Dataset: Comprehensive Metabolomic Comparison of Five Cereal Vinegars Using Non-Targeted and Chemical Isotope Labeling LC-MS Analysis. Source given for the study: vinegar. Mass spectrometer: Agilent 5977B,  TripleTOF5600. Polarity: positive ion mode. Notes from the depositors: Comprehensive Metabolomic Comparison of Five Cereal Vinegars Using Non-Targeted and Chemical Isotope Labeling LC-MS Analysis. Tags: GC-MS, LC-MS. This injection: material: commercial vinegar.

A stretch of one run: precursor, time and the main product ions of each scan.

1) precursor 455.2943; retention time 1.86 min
**Vs above 70% of base peak** 217.154
**S 30-70%** 72.082
**W below 10%** 118.087 171.148 216.135 293.103

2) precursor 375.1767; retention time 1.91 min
**Vs above 70% of base peak** 287.122 375.176
**S 30-70%** 197.087 213.120 357.171
**M 10-30%** 84.046 104.054 121.072 149.071 177.096 191.079 195.114 205.102 209.092 227.102 251.110 260.112 331.143

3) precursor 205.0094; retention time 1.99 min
**Vs above 70% of base peak** 86.005 105.977
**S 30-70%** 85.041 131.991 145.071 149.011 159.022 205.010
**M 10-30%** 72.996 87.042 88.954 95.091 113.030 113.037 113.068 131.026 157.137 162.044

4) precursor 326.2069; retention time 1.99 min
**Vs above 70% of base peak** 70.067 213.124
**M 10-30%** 86.098 100.078 116.070 120.083 121.085 167.091 183.145 211.143 326.209
**W below 10%** 77.037 124.073 142.089 166.089 308.093 308.114 308.151

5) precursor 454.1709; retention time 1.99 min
**Vs above 70% of base peak** 120.080 166.086
**M 10-30%** 181.088 227.098 227.111 228.102 454.165
**W below 10%** 70.066 103.060 107.049 116.067 127.041 149.063 271.127 436.156

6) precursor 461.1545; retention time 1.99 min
**Vs above 70% of base peak** 296.082
**S 30-70%** 204.033 369.110 461.160
**M 10-30%** 130.996 160.040 166.078
**W below 10%** 120.078 121.084 176.047 186.018 222.049 250.118 260.090 295.104 299.094 351.090 443.193

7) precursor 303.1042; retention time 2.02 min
**Vs above 70% of base peak** 303.101
**S 30-70%** 156.137 257.061
**M 10-30%** 112.024 122.057 140.018 158.024 186.023 211.052
**W below 10%** 130.032 159.114 182.047 182.091 183.061 197.078 213.108 214.054 257.115

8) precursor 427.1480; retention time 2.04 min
**Vs above 70% of base peak** 207.018
**S 30-70%** 131.001 190.987 263.039
**M 10-30%** 144.981 187.029 409.172
**W below 10%** 56.967 86.977 112.991 114.973 120.080 149.010 166.085 219.134

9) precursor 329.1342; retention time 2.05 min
**Vs above 70% of base peak** 154.086
**S 30-70%** 126.091
**M 10-30%** 98.984 149.061 152.066 173.092 179.094 186.121 191.077 251.111 269.117 283.116 311.126
**W below 10%** 116.068 127.089 201.102 233.089 265.127

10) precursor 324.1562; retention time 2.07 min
**Vs above 70% of base peak** 70.067 181.098
**S 30-70%** 84.047 116.070
**M 10-30%** 121.080 136.072 178.080 209.089 234.096 235.002 306.149
**W below 10%** 120.083 178.125 179.088 213.122 242.106 280.133 306.181

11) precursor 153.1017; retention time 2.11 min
**Vs above 70% of base peak** 135.090
**M 10-30%** 121.075 136.098
**W below 10%** 68.050 153.101

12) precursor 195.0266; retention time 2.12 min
**Vs above 70% of base peak** 51.026 77.039 105.035
**S 30-70%** 65.040 121.032 130.998 133.027 149.110 150.105 151.119
**M 10-30%** 50.020 82.981 94.063 122.064 135.098 147.089 149.072 163.123

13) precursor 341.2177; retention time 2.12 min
**Vs above 70% of base peak** 86.098
**S 30-70%** 185.162
**M 10-30%** 72.082 213.161 228.133
**W below 10%** 55.057 69.071 84.043 152.062 165.060 166.073 229.046 255.158 281.146 323.170

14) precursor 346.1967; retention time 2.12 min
**Vs above 70% of base peak** 185.163
**S 30-70%** 72.082 86.098
**M 10-30%** 194.116 210.013 213.159 233.109
**W below 10%** 55.056 70.069 110.957 112.077 130.083 137.970 148.063 171.140 200.095 225.162 249.077

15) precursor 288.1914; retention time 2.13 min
**Vs above 70% of base peak** 72.082 86.098
**S 30-70%** 185.163
**M 10-30%** 55.056 69.072 189.121
**W below 10%** 57.059 150.074 209.091 213.159

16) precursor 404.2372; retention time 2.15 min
**Vs above 70% of base peak** 239.176
**M 10-30%** 126.090 203.138 267.169 386.230
**W below 10%** 84.083 86.099 132.103 204.137 205.146 223.140 225.156 254.182 257.180 285.180 320.179 368.223 386.181

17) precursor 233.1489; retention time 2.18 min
**Vs above 70% of base peak** 74.062
**S 30-70%** 56.052 86.098
**M 10-30%** 57.036 69.071 132.101 187.143
**W below 10%** 58.068 124.112 142.121

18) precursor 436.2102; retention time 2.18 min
**Vs above 70% of base peak** 120.083 237.122
**M 10-30%** 146.055 154.088 247.120
**W below 10%** 85.077 271.996

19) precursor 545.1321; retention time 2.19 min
**Vs above 70% of base peak** 346.133
**M 10-30%** 260.162 453.097
**W below 10%** 161.093 202.135 233.156 249.084 266.105

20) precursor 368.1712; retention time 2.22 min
**Vs above 70% of base peak** 211.081
**S 30-70%** 110.071 122.072 156.077 158.094 165.075 168.082 185.107 196.075
**M 10-30%** 95.058 143.075 144.083 149.093 167.074 167.091 184.079 193.069 350.141

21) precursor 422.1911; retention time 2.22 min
**Vs above 70% of base peak** 120.080 223.104
**S 30-70%** 222.071 223.076 330.087
**M 10-30%** 167.994 238.039
**W below 10%** 103.054 140.007 256.030

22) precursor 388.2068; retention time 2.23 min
**Vs above 70% of base peak** 189.121
**S 30-70%** 143.117
**M 10-30%** 86.096 132.101 154.084 171.109 267.001
**W below 10%** 73.047 75.057 200.086 250.970 355.067

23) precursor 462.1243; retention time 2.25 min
**Vs above 70% of base peak** 238.037
**S 30-70%** 167.992 330.063 330.088
**M 10-30%** 139.992 207.964 243.113 341.022 444.180
**W below 10%** 132.099 133.057 147.065 166.053 225.171 330.076 330.103

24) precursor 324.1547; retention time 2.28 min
**Vs above 70% of base peak** 70.067 181.096
**S 30-70%** 209.090 324.155
**M 10-30%** 84.044 95.065 116.068 306.127
**W below 10%** 56.051 77.042 94.063 138.093 213.121 246.099 306.112

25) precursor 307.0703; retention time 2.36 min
**Vs above 70% of base peak** 215.023
**S 30-70%** 115.007
**M 10-30%** 56.969 112.988 130.088 131.001 157.018 189.042
**W below 10%** 71.954 82.980 86.979 98.975 110.976 203.081 210.111 261.124 287.061 289.155

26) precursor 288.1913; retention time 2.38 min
**Vs above 70% of base peak** 72.082 86.097
**S 30-70%** 185.163 189.123
**M 10-30%** 55.058 213.158
**W below 10%** 126.967 171.957

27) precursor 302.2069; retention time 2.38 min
**Vs above 70% of base peak** 86.098
**S 30-70%** 72.083 185.165
**M 10-30%** 55.058 69.072 203.140 213.161
**W below 10%** 189.123

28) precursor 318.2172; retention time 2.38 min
**Vs above 70% of base peak** 259.143 318.216
**S 30-70%** 91.056 120.081
**M 10-30%** 84.083 130.065 175.084 186.125 203.076 231.147
**W below 10%** 112.074 113.037 115.047 157.072 168.088 172.058 194.072 201.122

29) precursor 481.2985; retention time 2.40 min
**Vs above 70% of base peak** 251.134
**S 30-70%** 253.148
**M 10-30%** 231.170
**W below 10%** 138.051 154.079 250.125 250.134

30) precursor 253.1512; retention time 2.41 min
**Vs above 70% of base peak** 253.148
**S 30-70%** 140.066
**M 10-30%** 60.989 86.063 94.068 95.052 135.088 153.100 171.081 180.899
**W below 10%** 130.898 139.036 148.903 161.112

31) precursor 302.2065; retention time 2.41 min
**Vs above 70% of base peak** 86.097
**S 30-70%** 72.082 185.164
**M 10-30%** 69.071 189.122 213.157
**W below 10%** 55.057 203.139

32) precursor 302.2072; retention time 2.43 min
**Vs above 70% of base peak** 86.098
**S 30-70%** 72.082 185.165
**M 10-30%** 69.071 213.160
**W below 10%** 55.057 189.123 203.140

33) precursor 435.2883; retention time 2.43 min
**Vs above 70% of base peak** 233.146
**S 30-70%** 132.104
**M 10-30%** 70.065 72.079 74.064 86.095 116.068 134.087 144.064 203.122 215.131 229.119 229.166 273.115 303.083
**W below 10%** 229.143 254.074 389.127

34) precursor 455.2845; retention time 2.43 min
**Vs above 70% of base peak** 225.122 253.149
**S 30-70%** 437.200
**M 10-30%** 70.068 209.054 225.061 229.153 291.060 292.016 342.095 342.138 409.174
**W below 10%** 116.068 132.101 203.142 213.120 293.084 338.159

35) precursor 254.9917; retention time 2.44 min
**Vs above 70% of base peak** 174.023
**S 30-70%** 107.009 159.019
**M 10-30%** 74.010 80.049 104.992 105.983 129.011 136.011 136.968 137.017 137.952 138.000 149.018 155.953 156.002 161.037 237.083

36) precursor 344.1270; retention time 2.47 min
**Vs above 70% of base peak** 183.090
**S 30-70%** 344.128
**M 10-30%** 72.082 86.100 116.067 136.075 152.065 182.078 211.087 213.126 229.094 327.095
**W below 10%** 55.059 70.065 84.046 98.985 197.097

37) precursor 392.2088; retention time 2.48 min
**Vs above 70% of base peak** 149.020 150.025 189.120 356.186
**S 30-70%** 132.101 374.135 374.186 392.203
**M 10-30%** 84.047 150.039 165.112 166.055 171.117 203.115 204.125 229.158 261.085 308.167

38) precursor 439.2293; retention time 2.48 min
**Vs above 70% of base peak** 189.115 251.140
**S 30-70%** 203.116 251.126
**M 10-30%** 205.126 211.098 373.157 439.230
**W below 10%** 143.116 154.081

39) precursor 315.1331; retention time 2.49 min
**Vs above 70% of base peak** 315.130
**S 30-70%** 94.067 119.061 136.074 190.998 237.120 269.121 271.046
**M 10-30%** 91.056 121.064 134.061 145.075 147.096 219.103 219.109 227.041 227.054 267.139

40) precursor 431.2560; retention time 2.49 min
**Vs above 70% of base peak** 203.115
**S 30-70%** 160.076
**M 10-30%** 229.161
**W below 10%** 86.097 116.069 132.082 196.066 197.059 229.146 339.108

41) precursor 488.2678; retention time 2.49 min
**Vs above 70% of base peak** 189.124 229.155 300.159
**S 30-70%** 143.116 160.074 203.115
**M 10-30%** 86.095 132.103 227.071 258.083 452.242
**W below 10%** 183.117 212.113

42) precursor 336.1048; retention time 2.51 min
**Vs above 70% of base peak** 215.085
**M 10-30%** 153.997 155.117 167.115 172.082 183.107 189.105 217.097 272.143 273.068 300.139 336.106
**W below 10%** 86.096 113.106 139.121 141.100 194.121 240.115

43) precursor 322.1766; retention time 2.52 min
**Vs above 70% of base peak** 178.072 230.033
**S 30-70%** 113.055 135.035 157.074 192.111 210.124 220.062 322.178
**M 10-30%** 56.970 98.978 115.953 121.069 193.103 208.074 208.087 210.130 219.149

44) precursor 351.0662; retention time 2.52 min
**Vs above 70% of base peak** 351.066
**S 30-70%** 267.135
**M 10-30%** 126.095 186.076 213.063 221.119 234.111 262.029 334.049
**W below 10%** 72.082 86.099 147.056 172.054 211.090 243.024 288.050 315.151 334.082

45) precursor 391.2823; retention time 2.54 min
**Vs above 70% of base peak** 149.023
**S 30-70%** 230.139 307.163 355.190
**M 10-30%** 116.067 131.003 164.108 211.074 212.127 299.089 373.197
**W below 10%** 120.083 229.152 242.098 248.151 255.072 299.033 355.209

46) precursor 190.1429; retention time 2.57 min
**Vs above 70% of base peak** 86.097
**S 30-70%** 173.079
**M 10-30%** 69.071 95.060 128.047 146.067 162.104
**W below 10%** 57.059 68.049 120.080 161.075

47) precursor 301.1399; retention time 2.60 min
**Vs above 70% of base peak** 121.029 126.090
**S 30-70%** 158.119
**M 10-30%** 98.091 130.088 130.999 139.085 155.028 158.105 169.090 171.004 172.996 175.086 177.018 184.984 198.997 203.040 242.107

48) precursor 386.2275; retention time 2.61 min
**Vs above 70% of base peak** 225.159
**S 30-70%** 126.091 253.153
**M 10-30%** 84.081 144.101 243.165
**W below 10%** 197.171 368.233

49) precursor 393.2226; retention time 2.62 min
**Vs above 70% of base peak** 309.180
**S 30-70%** 150.093
**M 10-30%** 72.085 164.105 198.113 216.123 228.971 311.203 339.183 339.198 357.193 357.213 375.205
**W below 10%** 131.003 154.090 156.109 230.138 270.977

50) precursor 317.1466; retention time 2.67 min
**Vs above 70% of base peak** 204.061
**M 10-30%** 199.079 214.158
**W below 10%** 87.100 154.083 158.090 161.021 163.080 174.099 211.094 228.138 283.141

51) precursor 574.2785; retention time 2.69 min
**Vs above 70% of base peak** 295.165
**S 30-70%** 86.096 280.134
**M 10-30%** 177.101 182.081 279.105 280.091 296.175 556.130
**W below 10%** 165.055 205.084 249.151 280.101 280.160 333.109 346.138 538.223 556.203

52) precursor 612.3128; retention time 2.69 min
**Vs above 70% of base peak** 317.147 318.154
**S 30-70%** 182.084 295.161 317.127 357.069
**M 10-30%** 86.101 143.117 204.058 267.993 268.992 318.079 326.207 356.081 491.042 568.224 594.249 612.316

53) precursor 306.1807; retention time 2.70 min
**Vs above 70% of base peak** 169.044
**S 30-70%** 86.099 105.073 112.078 121.063 228.108 260.109
**M 10-30%** 95.057 149.102 234.096
**W below 10%** 69.072 73.083 103.058

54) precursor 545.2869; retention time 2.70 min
**Vs above 70% of base peak** 295.171 317.146
**S 30-70%** 251.133
**M 10-30%** 86.098 165.059 251.108 293.115 295.156 392.107
**W below 10%** 253.160 509.168

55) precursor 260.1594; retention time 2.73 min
**Vs above 70% of base peak** 86.098 143.118
**S 30-70%** 101.070 131.000 132.101
**M 10-30%** 69.073 72.083 114.038 129.062 132.003 160.045 189.126
**W below 10%** 57.074 75.056 186.092

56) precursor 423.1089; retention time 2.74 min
**Vs above 70% of base peak** 299.052
**S 30-70%** 207.007
**M 10-30%** 147.981 216.010 220.022 225.012 238.998 313.033 313.059 331.060 405.093 423.103
**W below 10%** 121.990 132.996 204.025 206.006 303.024 339.188

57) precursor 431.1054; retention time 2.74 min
**Vs above 70% of base peak** 199.053
**M 10-30%** 125.072
**W below 10%** 231.034 325.149 431.102

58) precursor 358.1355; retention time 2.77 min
**Vs above 70% of base peak** 183.093
**M 10-30%** 105.069 122.096 142.116 211.088 241.190
**W below 10%** 70.070 72.087 122.064 130.058 142.127 176.035 196.956 229.106 294.107

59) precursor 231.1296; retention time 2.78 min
**Vs above 70% of base peak** 72.083 86.097
**M 10-30%** 55.057
**W below 10%** 57.060 70.066 86.048 114.092 118.084

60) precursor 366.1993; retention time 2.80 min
**Vs above 70% of base peak** 219.149
**S 30-70%** 121.064 166.062
**M 10-30%** 77.048 91.055 95.047 105.074 134.058 158.058 288.133 330.139 366.204
**W below 10%** 70.068 71.090 84.086 94.070 124.048 348.123

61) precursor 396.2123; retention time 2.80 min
**Vs above 70% of base peak** 136.074 249.163
**S 30-70%** 170.043
**M 10-30%** 86.093 105.071 119.047 122.090 152.035 154.083 164.064 274.140 277.165
**W below 10%** 72.084 84.048 119.034 196.058 277.172 378.156

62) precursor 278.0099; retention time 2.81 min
**Vs above 70% of base peak** 208.988
**S 30-70%** 162.982
**M 10-30%** 55.936 72.938 107.050 147.959 166.979 176.960 190.976 193.965 194.974
**W below 10%** 77.041 79.053 113.966 117.061 135.044 192.993 260.094

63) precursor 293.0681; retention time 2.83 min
**Vs above 70% of base peak** 175.007
**M 10-30%** 56.968 88.008 91.055 111.011 119.047 121.065 147.045 193.016 221.009
**W below 10%** 77.040 102.005 103.054 123.044 144.998 159.012 165.057 203.000

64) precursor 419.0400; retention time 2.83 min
**Vs above 70% of base peak** 208.989
**M 10-30%** 149.019 162.986 176.966 179.984 190.981 193.962 236.986 327.035 355.028 373.033
**W below 10%** 107.051 161.977 178.977 195.975 235.978 302.990 332.000

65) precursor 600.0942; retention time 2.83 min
**Vs above 70% of base peak** 235.976
**S 30-70%** 178.980 194.973 418.031
**M 10-30%** 176.963 207.982 225.992 237.992 253.990 311.992 372.027 374.043
**W below 10%** 161.973 163.951 180.956 195.979 326.023 420.045

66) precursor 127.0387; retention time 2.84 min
**Vs above 70% of base peak** 127.037
**M 10-30%** 53.041 109.027
**W below 10%** 50.017 51.028 52.036 53.008 55.020 62.017 67.018 67.033 68.998 71.014 71.050 81.033 83.013 97.028

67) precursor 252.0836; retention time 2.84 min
**Vs above 70% of base peak** 234.105
**S 30-70%** 121.062 150.061 206.126
**M 10-30%** 77.045 137.067 138.043 150.051 162.055 176.962
**W below 10%** 119.084 149.082

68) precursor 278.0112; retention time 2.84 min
**Vs above 70% of base peak** 208.991
**S 30-70%** 107.051 162.102 190.981 193.966
**M 10-30%** 55.939 72.941 91.055 162.982 176.967 232.134
**W below 10%** 77.045 121.064 135.041 144.972 147.960 161.975 180.952

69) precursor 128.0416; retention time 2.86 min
**Vs above 70% of base peak** 128.041
**M 10-30%** 53.043 109.027 110.035
**W below 10%** 52.029 55.021 55.028 55.937 70.071 71.014 81.033

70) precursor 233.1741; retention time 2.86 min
**Vs above 70% of base peak** 72.084
**S 30-70%** 73.084 187.119
**M 10-30%** 55.058 56.060 56.971 72.936 84.996 86.095 141.026 161.066 187.082
**W below 10%** 57.060 87.095 122.072 132.083 142.066 145.071

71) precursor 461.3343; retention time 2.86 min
**Vs above 70% of base peak** 231.170
**M 10-30%** 72.083 369.119
**W below 10%** 86.098 132.102 169.049 185.165 187.063 323.120

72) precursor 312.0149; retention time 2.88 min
**Vs above 70% of base peak** 174.021
**S 30-70%** 254.988
**M 10-30%** 86.004 105.977 127.046 128.018 146.028 193.006 203.980 209.964 227.038 227.056 237.961 237.974 248.977 294.088
**W below 10%** 148.078 180.065

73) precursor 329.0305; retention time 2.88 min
**Vs above 70% of base peak** 146.972 180.980
**S 30-70%** 98.985 283.027
**M 10-30%** 72.938 98.956 148.072 164.986 192.982 234.996 283.043 311.101
**W below 10%** 177.956 198.963 207.023 208.992 267.111 311.020

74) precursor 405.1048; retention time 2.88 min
**Vs above 70% of base peak** 193.017 295.052 313.059
**S 30-70%** 98.977 175.005 203.003
**M 10-30%** 86.097 131.000 131.005 136.077 159.114 180.987 187.110 249.161 267.048 267.071 277.154 359.069
